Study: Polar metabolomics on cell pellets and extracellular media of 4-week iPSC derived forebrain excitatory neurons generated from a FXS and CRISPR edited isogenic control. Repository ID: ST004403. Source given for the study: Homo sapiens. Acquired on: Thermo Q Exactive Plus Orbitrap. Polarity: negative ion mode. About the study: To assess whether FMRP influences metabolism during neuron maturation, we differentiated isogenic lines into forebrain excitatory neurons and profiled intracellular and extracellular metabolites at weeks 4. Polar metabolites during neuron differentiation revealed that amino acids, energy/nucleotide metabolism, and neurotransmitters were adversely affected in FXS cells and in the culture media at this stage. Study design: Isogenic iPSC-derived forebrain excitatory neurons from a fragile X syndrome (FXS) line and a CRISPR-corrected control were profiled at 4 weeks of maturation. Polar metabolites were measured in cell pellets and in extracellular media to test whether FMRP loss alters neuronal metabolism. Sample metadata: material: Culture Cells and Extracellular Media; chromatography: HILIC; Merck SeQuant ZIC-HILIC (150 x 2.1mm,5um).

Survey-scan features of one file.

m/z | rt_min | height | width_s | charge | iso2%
141.030 | 6.96 | 9.8e4 | 17 | - | -
231.089 | 6.96 | 9.8e4 | 5 | - | -
186.041 | 6.96 | 9.7e4 | 6 | - | -
197.083 | 6.96 | 9.7e4 | 19 | - | -
135.038 | 6.96 | 9.6e4 | 7 | - | -
254.105 | 6.96 | 9.3e4 | 7 | - | -
278.116 | 6.96 | 9.3e4 | 6 | - | -
226.109 | 6.96 | 9.3e4 | 8 | - | -
257.080 | 6.96 | 9.3e4 | 7 | - | -
108.032 | 6.96 | 9.3e4 | 20 | - | -
229.073 | 6.96 | 9.2e4 | 6 | - | -
149.082 | 6.96 | 9.2e4 | 14 | - | -
136.014 | 6.96 | 9.2e4 | 13 | - | -
149.071 | 6.96 | 9.0e4 | 14 | - | -
188.082 | 6.96 | 8.9e4 | 16 | - | -
160.070 | 6.96 | 8.9e4 | 14 | - | -
93.045 | 6.96 | 8.8e4 | 16 | - | -
217.084 | 6.96 | 8.7e4 | 9 | - | -
181.051 | 6.96 | 8.7e4 | 11 | - | -
242.068 | 6.96 | 8.4e4 | 6 | - | -
273.111 | 6.96 | 8.4e4 | 6 | - | -
276.100 | 6.96 | 8.2e4 | 4 | - | -
245.115 | 6.96 | 8.2e4 | 4 | - | -
224.057 | 6.96 | 8.0e4 | 4 | - | -
216.053 | 6.96 | 7.9e4 | 9 | - | -
188.046 | 6.96 | 7.9e4 | 7 | - | -
151.070 | 6.96 | 7.9e4 | 11 | - | -
176.065 | 6.96 | 7.8e4 | 6 | - | -
152.082 | 6.96 | 7.7e4 | 16 | - | -
187.073 | 6.98 | 1.4e5 | 7 | - | -
201.089 | 6.98 | 1.1e5 | 9 | - | -
84.027 | 6.98 | 9.5e4 | 24 | - | -
153.066 | 6.98 | 8.6e4 | 24 | - | -
199.098 | 6.98 | 7.8e4 | 14 | - | -
477.170 | 6.99 | 1.9e5 | 13 | 1 | -
260.063 | 7.01 | 2.8e5 | 11 | 1 | -
301.077 | 7.01 | 1.3e5 | 9 | - | -
278.074 | 7.03 | 1.4e5 | 8 | - | -
278.061 | 7.03 | 1.0e5 | 7 | 1 | -
256.079 | 7.03 | 8.8e4 | 14 | - | -
